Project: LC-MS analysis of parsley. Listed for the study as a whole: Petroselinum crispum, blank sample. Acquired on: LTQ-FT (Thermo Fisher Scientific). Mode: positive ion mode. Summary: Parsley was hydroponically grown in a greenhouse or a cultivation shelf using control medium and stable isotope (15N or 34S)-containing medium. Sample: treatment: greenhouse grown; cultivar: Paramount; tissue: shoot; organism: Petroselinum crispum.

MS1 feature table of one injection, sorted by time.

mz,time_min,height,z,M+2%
581.5803,41.44,4.7e4,-,-
455.1315,41.44,4.4e4,1,-
526.1984,41.44,4.3e4,-,-
552.5032,41.44,2.6e4,-,-
386.2748,41.47,7.6e4,1,-
344.1340,41.47,3.5e4,-,-
896.4126,41.50,2.6e4,1,-
845.2507,41.50,2.6e4,1,-
465.2332,41.54,1.1e5,1,-
385.1857,41.54,7.8e4,1,-
460.2574,41.57,9.7e4,1,-
397.1888,41.57,9.2e4,1,-
530.1869,41.57,7.8e4,1,-
495.1498,41.57,7.5e4,1,-
581.5938,41.57,4.8e4,-,-
526.2046,41.57,4.6e4,-,-
295.1024,41.57,4.5e4,-,-
650.0142,41.57,3.9e4,-,-
480.4496,41.57,3.3e4,-,-
613.9023,41.57,3.2e4,-,-
942.4558,41.57,3.1e4,1,25
416.2492,41.57,3.1e4,1,-
379.1783,41.57,3.0e4,-,-
736.6786,41.57,3.0e4,-,-
445.2069,41.57,2.8e4,-,-
501.1735,41.60,5.0e4,1,-
437.1816,41.60,2.6e4,-,-
339.1074,41.63,5.5e4,-,-
516.1289,41.63,3.0e4,-,-
634.2926,41.63,2.9e4,1,-
526.1936,41.66,3.5e4,-,-
650.0001,41.66,3.3e4,-,-
326.1809,41.66,2.7e4,-,-
459.2800,41.69,7.9e4,1,-
497.2360,41.69,7.0e4,1,-
339.0923,41.69,3.4e4,-,-
425.1443,41.69,2.9e4,1,-
498.2547,41.69,2.6e4,-,-
506.1659,41.69,2.6e4,1,-
363.1799,41.72,5.1e4,1,-
